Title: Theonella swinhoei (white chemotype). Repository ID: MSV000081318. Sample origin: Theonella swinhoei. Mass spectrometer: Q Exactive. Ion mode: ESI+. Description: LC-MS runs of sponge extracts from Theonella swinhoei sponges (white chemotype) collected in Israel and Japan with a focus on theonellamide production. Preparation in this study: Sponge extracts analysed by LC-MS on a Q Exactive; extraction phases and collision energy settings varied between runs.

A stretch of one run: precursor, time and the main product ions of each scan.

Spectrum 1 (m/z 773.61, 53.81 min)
strong (>30%): 227.2003 309.2783
medium (5-30%): 310.2815 228.2037 175.1328
weak (<5%): 233.1744 771.5834 184.0734

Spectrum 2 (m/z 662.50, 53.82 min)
strong (>30%): 535.3333 523.4716 175.1328 591.3958 283.2626
medium (5-30%): 589.2076 549.3128 493.2499 233.1743 227.2003 278.2841 157.1222 550.3153 269.2469

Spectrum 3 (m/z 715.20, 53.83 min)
strong (>30%): 175.1328 184.0732 233.1744 157.1222 227.2004
medium (5-30%): 536.5019 307.2623 457.2635 159.1381 291.2165 176.1366 225.0422 416.1468 679.4628

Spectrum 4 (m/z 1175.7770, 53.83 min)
strong (>30%): 259.1689
medium (5-30%): 203.1065 260.1721
weak (<5%): 188.0830 204.1099

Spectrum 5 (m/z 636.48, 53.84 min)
strong (>30%): 175.1328 233.1745 157.1222
medium (5-30%): 340.3567 149.0232 453.2175 223.0636 176.1362 133.0860 291.2144 159.1379 309.2272 367.2688 225.0430

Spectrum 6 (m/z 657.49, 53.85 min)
strong (>30%): 175.1329 233.1744 157.1223
medium (5-30%): 290.2839 278.2839 292.2995 176.1363 227.2000 418.3525 307.2630 159.1378 291.2165 291.2872 264.2687

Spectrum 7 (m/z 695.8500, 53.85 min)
strong (>30%): 278.2839 460.3626 472.3632 162.1123 175.1328 236.1489
medium (5-30%): 677.6180 264.2682 279.2872 442.3518 233.1744 292.2993 590.5513 454.3520

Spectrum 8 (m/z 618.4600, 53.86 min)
strong (>30%): 175.1329 375.1712 157.1222 233.1744
medium (5-30%): 376.1753 431.2343 319.1084 227.1998 159.1378 291.2152 447.2931 176.1363 505.3339 574.5551

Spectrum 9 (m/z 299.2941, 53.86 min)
strong (>30%): 57.0707 71.0863 103.0758 69.0707 89.0603 83.0862 85.1018
medium (5-30%): 117.0912 97.1017 299.2935 55.0551 95.0860 81.0706 121.1013

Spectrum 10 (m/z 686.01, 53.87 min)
strong (>30%): 460.3629 442.3523 236.1490 461.3660
medium (5-30%): 443.3556 462.3687 144.1019 237.1527
weak (<5%): 444.3591

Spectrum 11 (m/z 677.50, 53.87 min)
strong (>30%): 537.4873 283.2627 549.3129 605.3747 278.2839 175.1329 292.2994 538.4913
medium (5-30%): 493.2513 233.1747 550.3176 606.3788 157.1225 535.4723

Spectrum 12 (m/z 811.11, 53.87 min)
strong (>30%): 313.2732 551.5024
medium (5-30%): 239.2366 311.2941 199.1692 175.1329 283.2626 314.2765 227.2002 552.5066 184.0732 312.2974 233.1743 257.2467

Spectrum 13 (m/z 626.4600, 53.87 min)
strong (>30%): 175.1328 227.2001 157.1222 233.1745
medium (5-30%): 355.0693 285.0093 149.0232 299.0607 219.1740 569.4111 176.1359 133.0862 515.3283 225.0426

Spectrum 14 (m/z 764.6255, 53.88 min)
strong (>30%): 255.2315 283.2627 227.2003
medium (5-30%): 59.0499 256.2349 284.2662 228.2036
weak (<5%): 95.0861 57.0343 87.0446 71.0863

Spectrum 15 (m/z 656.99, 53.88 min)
strong (>30%): 175.1327 157.1222 233.1743
medium (5-30%): 290.2837 418.3526 278.2834 292.2993 227.2000 223.0636 176.1364 159.1379 291.2159 355.0698 264.2679

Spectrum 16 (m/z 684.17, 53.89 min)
strong (>30%): 460.3625 442.3521 236.1489
medium (5-30%): 461.3658 443.3553
weak (<5%): 144.1017 237.1523

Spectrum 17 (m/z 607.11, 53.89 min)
strong (>30%): 175.1328 133.0860 157.1222 239.1486 233.1745
medium (5-30%): 177.1120 195.1234 159.1382 135.1165 367.2676 151.0963 227.2001 176.1361 184.0732

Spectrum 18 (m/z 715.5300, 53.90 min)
strong (>30%): 175.1329 233.1743 184.0732 157.1222
medium (5-30%): 227.2004 457.2632 536.5037 443.3335 307.2610 291.2159 416.1460 176.1361 236.1637 282.2784

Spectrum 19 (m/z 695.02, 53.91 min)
strong (>30%): 278.2838 162.1123 460.3626 472.3625 677.6182 175.1327 264.2682
medium (5-30%): 236.1488 279.2872 590.5493 292.2991 551.5021 442.3521 678.6219

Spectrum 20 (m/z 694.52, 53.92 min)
strong (>30%): 278.2838 162.1124 551.5030 175.1329 472.3625 460.3627
medium (5-30%): 677.6187 264.2682 292.2993 590.5511 552.5058 279.2874 236.1491 233.1747

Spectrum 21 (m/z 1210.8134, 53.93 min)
strong (>30%): 259.1689
medium (5-30%): 203.1065 219.1741 260.1722 221.1170 415.1745 85.0290 163.1115
weak (<5%): 471.2376 217.1584 188.0832

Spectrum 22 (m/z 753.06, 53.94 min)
strong (>30%): 565.5182 563.5026 184.0732 175.1328
medium (5-30%): 564.5066 233.1744 157.1222 227.2004 566.5218 313.2732 327.2893 478.3271 307.2619 284.2664

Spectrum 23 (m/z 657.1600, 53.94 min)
strong (>30%): 175.1328 157.1223 233.1743
medium (5-30%): 418.3519 290.2838 227.2001 292.2994 176.1363 278.2842 291.2161 159.1382 375.1726 367.2676 223.0630

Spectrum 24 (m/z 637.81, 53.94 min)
strong (>30%): 175.1327 233.1743 157.1221
medium (5-30%): 340.3567 149.0232 223.0638 447.2896 176.1361 505.3329 225.0421 453.2183 184.0732 133.0860 251.1851

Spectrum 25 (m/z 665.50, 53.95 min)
strong (>30%): 175.1329 535.3347 523.4718 157.1221 233.1744 536.3380 524.4755
medium (5-30%): 591.3950 589.2072 359.0278 592.3978 590.2098 227.2004 368.3881

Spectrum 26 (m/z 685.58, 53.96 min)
strong (>30%): 460.3627 442.3522 236.1490 685.5800 461.3660
medium (5-30%): 443.3553 462.3692 144.1018 237.1524

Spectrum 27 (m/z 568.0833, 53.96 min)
strong (>30%): 311.2939
medium (5-30%): 175.1329 283.2627 157.1222 233.1744 121.1014
weak (<5%): 227.2000 425.8265 566.5544 135.1168

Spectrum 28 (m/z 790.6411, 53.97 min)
strong (>30%): 227.2003 309.2783
medium (5-30%): 310.2817 228.2036 59.0499
weak (<5%): 95.0860 81.0705 83.0861 69.0706

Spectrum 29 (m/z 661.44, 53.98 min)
strong (>30%): 549.3125 493.2497 550.3157 605.3750 494.2530
medium (5-30%): 175.1328 437.1870 606.3781 589.2070 233.1745 551.3193 278.2838 157.1223 661.4382

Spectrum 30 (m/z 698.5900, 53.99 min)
strong (>30%): 698.5916 474.3783 460.3625 236.1489 442.3522 456.3675 475.3814
medium (5-30%): 696.5734 461.3658 472.3628 175.1327 278.2837 454.3521 162.1124

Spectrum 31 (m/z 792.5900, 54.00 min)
strong (>30%): 227.2003 309.2783
medium (5-30%): 310.2816 228.2037
weak (<5%): 311.2847

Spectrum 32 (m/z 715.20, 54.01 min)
strong (>30%): 175.1328 233.1745 157.1222 184.0733
medium (5-30%): 227.2003 536.5031 443.3333 307.2626 457.2637 712.6018 694.6182 291.2158 223.0636 176.1361

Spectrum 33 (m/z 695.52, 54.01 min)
strong (>30%): 278.2839 460.3628 472.3630 162.1124 236.1490 175.1329 264.2683
medium (5-30%): 677.6183 442.3527 454.3526 590.5507 279.2872 233.1747 678.6221

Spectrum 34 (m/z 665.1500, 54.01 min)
strong (>30%): 175.1328 523.4714 233.1745 157.1222 535.3372 550.3168
medium (5-30%): 494.2530 359.0278 589.2061 551.3189 227.2002 495.2586 590.2095 524.4728

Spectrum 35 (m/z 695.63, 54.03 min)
strong (>30%): 278.2839 460.3630 162.1125 472.3636 264.2682 236.1490 677.6214
medium (5-30%): 693.3635 442.3516 279.2868 590.5524 552.5064 454.3522 678.6218

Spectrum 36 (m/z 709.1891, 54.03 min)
strong (>30%): 474.3784 236.1490 472.3628 184.0732 693.6132 456.3676
medium (5-30%): 454.3520 162.1124 475.3819 175.1328 278.2837 233.1739 473.3659 460.3620

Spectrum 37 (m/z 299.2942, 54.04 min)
strong (>30%): 57.0707 71.0862 103.0758 69.0706 83.0861 85.1018 117.0912 89.0603
medium (5-30%): 299.2939 97.1017 55.0551 81.0704 95.0860 97.0652

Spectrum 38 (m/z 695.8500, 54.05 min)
strong (>30%): 278.2838 460.3626 162.1123 472.3626 264.2683 236.1490 677.6187
medium (5-30%): 175.1328 279.2874 442.3522 590.5497 454.3519 678.6215 336.3259

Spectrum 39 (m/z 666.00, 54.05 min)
strong (>30%): 175.1328 233.1744 157.1223
medium (5-30%): 359.0278 523.4722 535.3395 223.0633 225.0428 227.2003 524.4742 299.0610 176.1362 307.2624 159.1379

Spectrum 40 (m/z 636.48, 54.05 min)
strong (>30%): 175.1328 233.1744 157.1223
medium (5-30%): 149.0234 176.1361 159.1378 223.0636 133.0859 291.2143 367.2676 251.1850 234.1779 225.0426 184.0741

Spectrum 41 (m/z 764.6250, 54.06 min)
strong (>30%): 227.2003 283.2628
medium (5-30%): 59.0499 284.2662 228.2037 255.2316
weak (<5%): 87.0446 57.0343 57.0706 95.0860 117.0913 81.0704

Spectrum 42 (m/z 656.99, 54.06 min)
strong (>30%): 175.1329 233.1746 157.1223
medium (5-30%): 227.2004 223.0635 290.2839 291.2164 176.1363 278.2839 159.1379 292.2995 367.2683 307.2631 251.1848

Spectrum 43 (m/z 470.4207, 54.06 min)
strong (>30%): 106.0502 59.0499 60.0452
medium (5-30%): 88.0399 87.0446 57.0707 71.0863 95.0860 81.0704 57.0343 85.1017 83.0861 69.0706 109.1015

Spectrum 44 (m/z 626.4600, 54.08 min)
strong (>30%): 175.1329 227.2003 233.1745 157.1223
medium (5-30%): 149.0234 299.0608 285.0084 355.0688 359.0277 299.2936 176.1360 291.2162 159.1379 133.0860

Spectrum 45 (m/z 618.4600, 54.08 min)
strong (>30%): 375.1715 175.1328
medium (5-30%): 376.1754 157.1222 233.1745 431.2340 319.1083 176.1367 432.2371 159.1383 291.2155 377.1779 227.2008 133.0860

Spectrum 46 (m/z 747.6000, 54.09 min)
strong (>30%): 184.0733
medium (5-30%): 283.2628 227.2004 185.0768 284.2664
weak (<5%): 228.2038

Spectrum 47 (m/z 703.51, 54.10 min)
strong (>30%): 175.1328 184.0732 701.6015 561.4875 233.1745 157.1222
medium (5-30%): 476.3848 562.4915 290.2838 309.2782 299.0612 307.2628 285.0091 304.2997

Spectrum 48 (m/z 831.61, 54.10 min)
strong (>30%): 184.0733 175.1329 299.0612 355.0694 285.0091 359.0281 233.1746 307.2628 225.0426
medium (5-30%): 313.2733 223.0635 551.5014 227.2010 478.3286

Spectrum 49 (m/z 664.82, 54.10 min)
strong (>30%): 175.1328 157.1222 233.1742
medium (5-30%): 550.3143 227.2001 523.4711 494.2563 359.0268 177.1123 535.3412 184.0733 495.2586 176.1362 159.1377

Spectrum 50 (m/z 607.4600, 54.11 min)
strong (>30%): 175.1329 157.1223 233.1745
medium (5-30%): 184.0732 133.0861 495.2657 176.1363 159.1379 239.1488 291.2159 439.2031 447.2932 234.1777 505.3343

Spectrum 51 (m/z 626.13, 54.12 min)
strong (>30%): 175.1328 157.1222 233.1745 227.2003
medium (5-30%): 149.0232 355.0693 299.0615 285.0093 359.0279 495.2660 291.2162 223.0634 176.1363 159.1377

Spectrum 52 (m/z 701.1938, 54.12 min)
strong (>30%): 699.5957 475.3817 474.3786 236.1490 461.3662 460.3628
medium (5-30%): 457.3713 456.3681 698.5925 443.3557 476.3846 237.1523 442.3523 175.1329

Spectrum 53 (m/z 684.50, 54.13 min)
strong (>30%): 460.3628 442.3522 236.1489
medium (5-30%): 461.3658 443.3551
weak (<5%): 144.1018 462.3702

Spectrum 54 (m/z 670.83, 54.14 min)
strong (>30%): 175.1328 227.2002 233.1745 157.1222
medium (5-30%): 223.0631 299.0609 290.2837 285.0088 225.0425 359.0282 355.0689 361.0269 307.2626 159.1381

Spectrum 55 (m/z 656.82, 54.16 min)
strong (>30%): 175.1328 227.2002 233.1744 157.1222
medium (5-30%): 307.2627 223.0633 290.2837 291.2161 159.1379 176.1363 355.0701 228.2036 278.2841 367.2678

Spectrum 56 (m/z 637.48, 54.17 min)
strong (>30%): 175.1329 233.1747 157.1223
medium (5-30%): 227.2002 447.2912 149.0232 223.0631 184.0734 621.4180 307.2627 389.2505 225.0427 505.3331 563.3787

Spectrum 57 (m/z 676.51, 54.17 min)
strong (>30%): 537.4863 259.2417 175.1328 357.2416 177.1636 173.1322 278.2834
medium (5-30%): 233.1742 549.3120 292.2991 605.3745 157.1221 189.1637 535.4716

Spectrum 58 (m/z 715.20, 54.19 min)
strong (>30%): 175.1328 233.1745 157.1222
medium (5-30%): 227.2003 184.0731 713.6262 307.2625 291.2159 474.3779 712.6036 159.1377 176.1362 264.2684 223.0634

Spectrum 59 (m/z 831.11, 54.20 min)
strong (>30%): 175.1329 184.0732 233.1743 307.2629
medium (5-30%): 299.0609 225.0426 355.0689 359.0275 285.0091 291.2161 394.3470 313.2726 227.1997 478.3291

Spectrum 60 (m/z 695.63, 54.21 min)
strong (>30%): 278.2837 162.1122 264.2679 677.6180
medium (5-30%): 175.1326 590.5496 279.2869 678.6207 460.3617 695.6294 336.3255 233.1742 693.3604 633.6289

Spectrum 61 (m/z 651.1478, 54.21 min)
strong (>30%): 175.1328 233.1744 157.1222 351.2999
medium (5-30%): 333.2894 352.2854 369.3103 223.0633 184.0732 225.0424 159.1380 176.1363 291.2167 299.0609

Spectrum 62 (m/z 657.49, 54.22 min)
strong (>30%): 175.1328 227.2004 233.1744 157.1222 307.2625
medium (5-30%): 228.2045 291.2167 308.2668 176.1364 367.2686 278.2833 309.2260 471.3001 292.2990

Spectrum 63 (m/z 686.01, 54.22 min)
strong (>30%): 460.3626 442.3521 236.1489 461.3659
medium (5-30%): 443.3553 144.1018 462.3694 237.1524

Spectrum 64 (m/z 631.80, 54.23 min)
strong (>30%): 175.1328 233.1744 501.3358 157.1222
medium (5-30%): 502.3389 149.0234 227.2003 291.2155 176.1365 445.2730 449.3050 159.1379 557.3984 133.0858

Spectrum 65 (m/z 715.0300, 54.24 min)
strong (>30%): 175.1328 474.3782 233.1744 157.1222 712.6075 227.2002
medium (5-30%): 475.3815 236.1487 456.3685 184.0733 307.2630 291.2162 457.3707 159.1380

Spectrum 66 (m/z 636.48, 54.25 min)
strong (>30%): 175.1328 233.1745 157.1223
medium (5-30%): 149.0233 159.1380 176.1362 291.2151 133.0860 223.0632 367.2706 309.2265 227.1999 251.1857 355.0686

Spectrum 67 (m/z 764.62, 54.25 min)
strong (>30%): 283.2627 227.2003 255.2315
medium (5-30%): 284.2660 184.0733 228.2037 175.1329 577.5181 256.2347
weak (<5%): 233.1744 307.2626 575.5029 311.2942 199.1689

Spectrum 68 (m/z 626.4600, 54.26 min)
strong (>30%): 495.2654 496.2689 175.1329 227.2002 439.2026
medium (5-30%): 157.1221 233.1743 551.3293 149.0232 440.2059 552.3289 497.2732 285.0095 355.0692

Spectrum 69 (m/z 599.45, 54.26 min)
strong (>30%): 471.3017
medium (5-30%): 527.3646 472.3053 175.1329 157.1222 528.3680 233.1743 415.2391 375.1719

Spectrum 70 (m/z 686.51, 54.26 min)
strong (>30%): 460.3627 684.5764 236.1489 442.3521 461.3660
medium (5-30%): 443.3553 462.3683 144.1018 237.1524
weak (<5%): 444.3572

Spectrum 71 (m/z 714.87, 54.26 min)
strong (>30%): 474.3784 175.1328 712.6078 233.1743 456.3679 475.3815 236.1487 157.1222
medium (5-30%): 227.2001 457.3710 184.0733 307.2622 476.3851 176.1360

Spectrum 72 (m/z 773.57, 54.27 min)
strong (>30%): 227.2003 309.2783 175.1328 184.0733
medium (5-30%): 191.1429 233.1745 310.2817 228.2039 643.3535 394.3464 307.2627 699.4126 299.0613 644.3580

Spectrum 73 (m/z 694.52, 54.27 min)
strong (>30%): 278.2838 175.1328 162.1123 677.6183 264.2682
medium (5-30%): 233.1745 590.5502 157.1222 678.6219 279.2873 292.2993 336.3256 633.6292 352.3204

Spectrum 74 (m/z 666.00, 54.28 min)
strong (>30%): 175.1328 157.1222 233.1745 359.0276 495.2657
medium (5-30%): 523.4722 177.1122 223.0635 283.1748 225.0427 227.2001 307.2627 621.4171 524.4747

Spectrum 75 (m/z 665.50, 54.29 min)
strong (>30%): 175.1328 233.1742 157.1221 495.2651
medium (5-30%): 523.4720 283.1738 177.1122 227.2001 359.0276 176.1362 439.2026 291.2155 307.2628 159.1378

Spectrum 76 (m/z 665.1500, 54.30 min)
strong (>30%): 175.1328 233.1743 157.1222
medium (5-30%): 495.2648 523.4738 177.1122 283.1752 227.2002 359.0286 176.1363 159.1379 524.4731 358.2436 291.2167

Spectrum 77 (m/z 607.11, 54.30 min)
strong (>30%): 495.2652 439.2026 496.2684
medium (5-30%): 175.1327 383.1400 440.2060 157.1222 233.1745
weak (<5%): 497.2712 384.1432 551.3282 327.0770 133.0860

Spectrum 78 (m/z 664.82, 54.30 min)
strong (>30%): 175.1328 233.1744 157.1222
medium (5-30%): 523.4717 358.2451 283.1747 227.2004 177.1121 357.2413 359.0268 292.3002 495.2669 260.2445 524.4736

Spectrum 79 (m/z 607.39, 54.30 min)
strong (>30%): 495.2652 439.2027 496.2686
medium (5-30%): 440.2057 383.1395 175.1328 157.1223 233.1746 497.2704 384.1422
weak (<5%): 327.0750 133.0857 551.3266

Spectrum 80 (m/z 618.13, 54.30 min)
strong (>30%): 175.1328 233.1743 157.1222
medium (5-30%): 375.1720 176.1357 159.1375 227.2003 251.1848 133.0857 291.2166 309.2262 447.2896 376.1756
weak (<5%): 574.5529

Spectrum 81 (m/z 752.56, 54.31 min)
strong (>30%): 565.5179 175.1328 563.5029 233.1743 184.0731 157.1222
medium (5-30%): 564.5056 227.2001 307.2622 313.2731 291.2167 159.1376 327.2886 176.1360

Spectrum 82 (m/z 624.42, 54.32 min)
strong (>30%): 495.2654 496.2686
medium (5-30%): 439.2025 551.3282 175.1328 440.2060 552.3316 497.2722 383.1398
weak (<5%): 157.1221 233.1742

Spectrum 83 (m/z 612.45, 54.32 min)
strong (>30%): 175.1328 501.3356 233.1744 157.1222 227.2003
medium (5-30%): 285.0092 307.2625 502.3392 355.0691 299.0609 133.0860 239.0945 445.2730 557.3981

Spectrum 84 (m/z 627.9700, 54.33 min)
strong (>30%): 496.2684 175.1328 227.2002 233.1745 497.2710
medium (5-30%): 495.2661 449.3035 552.3317 440.2055 501.3358 553.3325 355.0682 228.2036 351.3003

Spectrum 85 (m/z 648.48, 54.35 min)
strong (>30%): 233.1744 591.3954 592.3986 291.2164
medium (5-30%): 227.2001 495.2643 449.3045 307.2631 255.2312 535.3355 309.2264 184.0734 234.1775 251.1849

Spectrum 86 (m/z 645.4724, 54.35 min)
strong (>30%): 175.1329 591.3951 233.1741 157.1224 173.1324
medium (5-30%): 135.1166 385.2355 643.4720 259.2417 449.3038 357.2407 535.3333 621.4167 479.2696

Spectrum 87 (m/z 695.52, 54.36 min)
strong (>30%): 278.2837 175.1327 162.1123
medium (5-30%): 233.1743 677.6179 157.1221 264.2681 279.2869 590.5493 336.3254 678.6221 472.3626 460.3633 633.6306

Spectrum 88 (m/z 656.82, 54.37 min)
strong (>30%): 175.1327 227.2003 233.1743 157.1222 432.3703
medium (5-30%): 307.2628 446.3832 433.3724 176.1363 291.2158 355.0695 159.1378 228.2035 290.2838

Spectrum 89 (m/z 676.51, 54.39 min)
strong (>30%): 259.2416 177.1636 537.4867 357.2417 175.1329 173.1323 189.1635 233.1743
medium (5-30%): 157.1223 361.2734 278.2836 292.2997 535.4720 643.4757

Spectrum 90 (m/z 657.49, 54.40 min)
strong (>30%): 175.1328 233.1744 157.1221 432.3698 227.2003
medium (5-30%): 446.3837 307.2625 433.3749 176.1362 358.3098 621.4195 291.2155 159.1380 447.2917

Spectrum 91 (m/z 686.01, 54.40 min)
strong (>30%): 460.3625 442.3521 236.1489 461.3661
medium (5-30%): 443.3553 462.3688 144.1018
weak (<5%): 237.1522
